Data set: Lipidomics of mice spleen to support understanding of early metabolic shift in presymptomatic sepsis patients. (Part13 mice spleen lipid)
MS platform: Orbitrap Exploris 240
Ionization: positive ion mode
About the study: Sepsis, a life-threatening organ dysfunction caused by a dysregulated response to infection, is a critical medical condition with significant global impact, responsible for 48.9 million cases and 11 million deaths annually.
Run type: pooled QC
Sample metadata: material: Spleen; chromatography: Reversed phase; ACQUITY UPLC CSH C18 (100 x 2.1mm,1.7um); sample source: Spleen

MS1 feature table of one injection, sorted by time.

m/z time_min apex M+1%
955.282 9.03 2.6e5 -
873.560 9.04 2.6e5 -
382.316 9.04 2.0e5 -
926.253 9.05 9.1e5 78
754.591 9.05 6.9e5 -
892.214 9.05 6.3e5 -
891.212 9.05 6.2e5 -
748.519 9.05 5.0e5 -
714.250 9.05 3.8e5 -
1048.205 9.05 1.9e5 -
715.253 9.06 3.5e5 69
1458.089 9.07 1.1e6 98
1044.204 9.07 6.3e5 97
806.567 9.07 3.0e5 -
769.555 9.08 7.3e5 45
872.556 9.08 5.1e5 -
834.498 9.08 4.4e5 -
799.604 9.10 5.3e5 -
1047.202 9.10 4.3e5 -
227.452 9.10 3.3e5 -
734.705 9.11 1.0e6 -
842.529 9.11 3.8e5 -
792.553 9.12 1.5e6 40
755.542 9.12 1.4e6 -
1112.839 9.12 1.0e6 100
1488.109 9.12 6.2e5 -
892.538 9.12 4.2e5 -
854.517 9.12 3.5e5 -
203.086 9.13 1.5e6 -
807.661 9.13 1.0e6 57
1128.313 9.13 8.1e5 80
1154.816 9.13 6.4e5 -
823.635 9.13 4.6e5 -
961.529 9.13 4.1e5 -
818.524 9.14 1.8e6 58
768.552 9.14 1.6e6 -
774.526 9.14 1.4e6 40
1120.321 9.14 8.8e5 158
386.762 9.14 8.0e5 -
1113.844 9.14 7.9e5 -
1490.115 9.14 7.7e5 85
1123.332 9.14 7.6e5 77
1480.122 9.14 6.6e5 115
814.513 9.14 4.2e5 -
745.558 9.15 1.8e6 122
824.542 9.15 1.2e6 72
1146.328 9.15 9.5e5 122
886.512 9.15 8.0e5 -
787.537 9.15 7.6e5 76
893.541 9.15 6.5e5 -
751.592 9.15 3.5e5 -
1112.339 9.16 1.1e6 -
762.031 9.16 6.4e5 -
1155.323 9.16 5.4e5 -
891.541 9.16 3.1e5 -
742.541 9.16 2.9e5 -
757.052 9.17 1.4e6 -
762.543 9.17 8.2e5 -
1479.620 9.17 6.8e5 111
1185.305 9.17 5.6e5 -
918.523 9.17 4.6e5 -
841.527 9.18 5.4e5 -
890.530 9.19 6.4e5 -
780.555 9.19 4.4e5 -
843.582 9.21 3.5e5 -
482.405 9.21 2.6e5 -
242.121 9.21 2.4e5 -
792.589 9.22 9.6e5 44
490.425 9.23 1.5e6 31
473.399 9.23 8.8e5 34
546.488 9.23 7.4e5 41
236.167 9.23 2.6e5 -
842.529 9.23 2.1e5 -
788.536 9.23 2.1e5 -
838.625 9.24 1.1e6 31
594.242 9.24 4.8e5 56
862.554 9.24 3.2e5 -
1495.150 9.24 2.6e5 -
382.316 9.24 2.3e5 -
518.458 9.25 5.9e5 27
882.604 9.25 1.9e5 -
616.464 9.25 1.7e5 -
532.473 9.26 2.9e5 -
476.307 9.27 2.1e5 -
1222.848 9.29 4.0e5 69
1194.818 9.30 1.1e6 87
767.050 9.30 2.4e5 -
1215.746 9.31 6.9e5 90
563.467 9.31 2.2e5 -
759.071 9.33 2.3e5 -
846.638 9.33 1.9e5 -
744.451 9.33 1.7e5 -
1199.771 9.34 2.9e5 87
1237.866 9.34 2.0e5 -
222.113 9.35 2.7e5 -
864.638 9.36 2.1e5 -
776.559 9.37 1.7e6 50
760.237 9.38 2.4e5 -
722.508 9.38 2.0e5 -
793.555 9.38 1.9e5 -
496.421 9.38 1.8e5 -
464.748 9.39 3.0e5 -
799.545 9.40 1.8e6 -
804.488 9.40 3.3e5 -
782.531 9.40 2.3e5 -
748.529 9.40 2.2e5 -
706.574 9.41 1.5e6 -
844.537 9.41 1.2e6 42
779.559 9.41 6.5e5 115
785.579 9.41 5.9e5 -
819.635 9.41 4.6e5 -
987.547 9.41 3.8e5 49
400.271 9.41 3.0e5 -
1159.349 9.41 2.9e5 105
732.550 9.41 2.5e5 -
452.395 9.41 2.0e5 -
708.580 9.41 1.8e5 -
916.549 9.42 8.6e5 46
772.075 9.42 5.7e5 61
834.219 9.42 4.9e5 75
920.561 9.42 3.7e5 -
927.266 9.42 3.0e5 -
749.529 9.42 2.1e5 -
470.368 9.42 1.8e5 -
944.538 9.44 5.6e5 54
1185.354 9.44 4.3e5 108
813.550 9.44 3.9e5 80
840.527 9.44 2.7e5 -
880.533 9.44 2.6e5 69
520.333 9.44 1.9e5 -
860.513 9.44 1.7e5 -
687.499 9.44 1.7e5 -
757.621 9.45 1.1e6 47
850.556 9.45 7.8e5 52
399.770 9.45 7.3e5 -
707.579 9.45 7.3e5 -
800.547 9.45 7.1e5 43
783.068 9.45 6.8e5 -
818.641 9.45 4.2e5 -
1104.172 9.45 3.5e5 -
980.517 9.45 2.4e5 -
781.062 9.45 2.3e5 -
682.543 9.45 2.0e5 -
828.557 9.45 1.9e5 -
919.559 9.46 6.0e5 -
833.673 9.46 5.2e5 43
912.528 9.46 4.8e5 57
867.544 9.46 4.4e5 -
730.539 9.46 3.6e5 -
1107.169 9.46 2.7e5 -
974.499 9.46 2.1e5 -
522.598 9.46 1.8e5 -
767.050 9.46 1.8e5 -
771.573 9.47 5.3e5 66
977.516 9.47 4.1e5 78
909.529 9.47 2.7e5 -
239.149 9.47 2.3e5 -
815.560 9.47 2.1e5 -
760.657 9.48 1.7e6 -
760.467 9.48 9.3e5 55
798.599 9.48 5.6e5 50
891.210 9.49 3.7e5 78
850.249 9.49 2.8e5 71
731.542 9.49 2.1e5 -
1105.169 9.50 4.0e5 -
862.325 9.50 2.0e5 -
761.661 9.51 7.0e5 -
1106.171 9.51 4.6e5 -
754.569 9.51 3.8e5 -
742.195 9.51 2.0e5 -
850.306 9.51 2.0e5 -
558.422 9.51 1.8e5 -
968.294 9.52 2.5e5 -
282.905 9.52 2.5e5 -
819.179 9.52 2.3e5 -
864.265 9.52 2.0e5 82
926.252 9.53 1.2e6 -
982.311 9.53 5.1e5 -
741.194 9.53 2.5e5 -
299.062 9.53 2.3e5 -
927.249 9.54 1.1e6 91
984.310 9.54 5.0e5 47
874.344 9.54 4.6e5 78
860.327 9.54 3.3e5 79
690.263 9.54 3.1e5 -
802.163 9.54 2.1e5 79
228.105 9.54 2.1e5 -
859.306 9.54 1.9e5 -
783.638 9.56 1.2e6 59
762.547 9.56 6.0e5 55
893.213 9.56 2.6e5 -
283.175 9.56 2.3e5 -
938.233 9.56 1.9e5 -
846.311 9.57 1.2e6 82
923.220 9.57 7.5e5 75
922.218 9.57 7.3e5 -
954.282 9.57 6.9e5 72
900.182 9.57 2.5e5 -
801.160 9.57 2.5e5 -
424.363 9.57 2.0e5 -
614.180 9.58 4.7e5 41
983.312 9.58 4.3e5 -
1044.202 9.58 2.2e5 -
774.542 9.58 2.0e5 -
288.922 9.58 1.9e5 -
1000.269 9.59 2.6e5 94
937.234 9.61 2.0e5 -
1045.203 9.62 2.2e5 93
238.099 9.63 1.8e5 -
863.637 9.65 5.4e5 -
582.556 9.65 2.7e5 -
597.569 9.65 2.2e5 55
828.509 9.65 2.1e5 -
596.573 9.66 6.3e5 -
1098.013 9.68 1.6e6 73
597.597 9.68 5.1e5 42
1076.031 9.68 2.1e5 80
862.633 9.69 1.0e6 -
583.579 9.69 1.8e5 -
732.590 9.70 1.2e6 43
812.546 9.70 2.4e5 -
766.538 9.70 2.1e5 -
1370.094 9.72 6.3e5 82
203.081 9.72 3.3e5 -
836.514 9.72 2.5e5 -
600.467 9.72 2.0e5 -
543.339 9.72 1.8e5 -
970.571 9.72 1.8e5 -
720.550 9.73 8.4e5 44
830.502 9.73 4.0e5 -
883.689 9.73 2.5e5 -
814.535 9.74 1.5e6 52
778.576 9.74 8.6e5 -
894.556 9.74 7.1e5 52
1104.172 9.74 6.0e5 99
917.557 9.74 3.9e5 56
900.571 9.75 5.7e5 51
829.576 9.75 4.4e5 74
927.270 9.75 4.3e5 -
833.086 9.75 3.8e5 -
994.559 9.75 3.4e5 -
202.653 9.75 3.3e5 -
820.550 9.75 3.3e5 75
790.612 9.75 3.0e5 -
967.567 9.75 2.4e5 -
824.611 9.75 2.3e5 -
354.285 9.75 2.0e5 -
202.904 9.75 2.0e5 -
924.270 9.76 8.8e5 81
647.457 9.76 6.7e5 47
962.539 9.76 2.8e5 -
890.540 9.76 2.7e5 -
802.574 9.76 2.6e5 -
898.491 9.76 2.5e5 -
489.757 9.76 2.3e5 -
884.691 9.76 2.1e5 -
202.647 9.76 1.7e5 -
424.778 9.77 6.0e5 51
203.086 9.77 5.9e5 -
779.576 9.77 5.6e5 -
865.641 9.77 4.1e5 63
868.653 9.77 3.8e5 -
821.588 9.77 3.1e5 95
831.506 9.77 2.5e5 -
870.551 9.77 2.2e5 -
817.576 9.77 1.8e5 -
824.556 9.78 9.1e5 49
877.159 9.78 3.7e5 -
969.570 9.78 3.4e5 -
892.543 9.78 2.9e5 65
484.384 9.78 2.6e5 -
350.254 9.78 2.2e5 -
876.503 9.78 2.1e5 -
556.442 9.78 1.9e5 -
424.363 9.78 1.9e5 -
412.778 9.78 1.8e5 -
744.451 9.78 1.8e5 -
966.561 9.80 3.6e5 -
796.574 9.80 2.9e5 -
874.572 9.80 2.5e5 -
816.540 9.80 2.2e5 -
846.639 9.80 1.9e5 -
786.506 9.81 4.8e5 -
869.653 9.81 4.0e5 55
686.550 9.81 2.4e5 62
968.562 9.81 2.4e5 -
344.228 9.81 1.9e5 -
704.518 9.81 1.7e5 -
858.599 9.82 7.3e5 57
482.493 9.82 4.1e5 -
878.158 9.82 2.5e5 -
616.464 9.82 1.9e5 -
950.249 9.83 9.9e5 89
915.117 9.84 7.6e5 90
818.567 9.84 5.6e5 65
900.138 9.84 2.8e5 -
899.138 9.84 2.8e5 -
936.233 9.85 1.2e6 80
890.282 9.85 8.7e5 79
839.218 9.85 3.8e5 50
702.544 9.85 3.5e5 39
901.136 9.85 2.8e5 67
920.202 9.85 2.0e5 -
740.554 9.85 1.8e5 -
821.627 9.86 2.5e5 -
692.523 9.87 1.0e6 42
927.215 9.88 2.7e5 -
1072.235 9.88 2.0e5 76
809.654 9.89 5.0e5 -
1100.267 9.91 1.9e5 92
815.215 9.93 2.2e5 78
739.547 9.94 3.4e5 -
796.621 9.99 8.9e5 53
751.547 10.04 6.6e5 -
782.608 10.04 2.8e5 -
1002.246 10.05 2.3e5 95
750.544 10.07 1.4e6 -
733.623 10.07 3.8e5 47
1058.312 10.07 2.3e5 85
816.576 10.07 1.8e5 -
768.554 10.08 5.2e5 57
760.238 10.10 2.9e5 68
728.557 10.10 2.0e5 45
1056.625 10.10 1.8e5 88
564.535 10.11 4.4e5 -
748.586 10.12 1.7e6 44
586.521 10.12 2.8e5 -
728.604 10.13 4.0e5 54
1030.279 10.13 2.3e5 -
794.607 10.14 1.2e6 57
726.543 10.14 7.3e5 52
1027.285 10.14 4.5e5 -
790.613 10.14 4.0e5 -
876.573 10.14 2.4e5 59
565.539 10.14 2.2e5 -
824.557 10.15 7.0e5 48
870.553 10.15 5.4e5 45
942.560 10.15 2.0e5 55
991.190 10.15 2.0e5 58
1005.167 10.16 4.2e5 101
1026.283 10.17 5.1e5 -
1028.285 10.17 5.0e5 55
1040.300 10.17 4.5e5 104
834.599 10.17 3.2e5 -
818.608 10.17 2.9e5 53
938.539 10.17 2.6e5 54
757.554 10.17 2.2e5 -
412.778 10.18 2.6e5 59
1012.268 10.20 1.2e6 96
786.676 10.20 4.2e5 59
990.185 10.20 1.8e5 -
740.518 10.21 3.1e5 43
810.654 10.24 1.9e5 -
815.625 10.25 2.7e5 -
282.905 10.26 2.6e5 -
658.541 10.26 2.0e5 37
608.526 10.27 3.6e5 47
1073.235 10.27 3.0e5 97
350.893 10.27 1.9e5 -
728.230 10.29 1.9e5 -
862.632 10.31 6.6e5 53
1100.267 10.31 6.3e5 100
288.922 10.32 2.2e5 -
1072.234 10.33 2.8e5 -
1075.232 10.33 1.8e5 -
776.559 10.35 2.7e5 60
1162.232 10.38 2.1e5 -
983.314 10.38 1.7e5 -
1105.171 10.39 3.1e5 -
802.284 10.42 4.2e5 70
926.254 10.42 3.2e5 -
820.583 10.42 2.4e5 -
824.615 10.43 2.3e5 -
1161.232 10.43 2.2e5 -
876.267 10.44 1.2e6 -
855.149 10.44 1.0e6 57
890.282 10.44 3.4e5 89
982.312 10.44 2.2e5 -
747.628 10.44 2.0e5 -
877.268 10.45 1.2e6 87
1039.315 10.45 9.4e5 -
852.508 10.45 7.4e5 68
1104.171 10.45 2.8e5 -
274.274 10.45 2.4e5 -
788.531 10.45 2.1e5 -
775.604 10.45 2.0e5 -
331.248 10.45 2.0e5 -
332.331 10.45 1.9e5 -
744.259 10.45 1.8e5 -
772.566 10.46 5.2e5 -
614.485 10.46 2.9e5 -
572.437 10.46 2.3e5 -
954.280 10.46 2.0e5 -
956.281 10.46 1.9e5 -
745.622 10.47 1.4e6 39
508.582 10.47 8.4e5 -
813.522 10.47 5.3e5 -
371.241 10.47 5.1e5 -
860.236 10.47 4.8e5 60
627.534 10.47 4.6e5 -
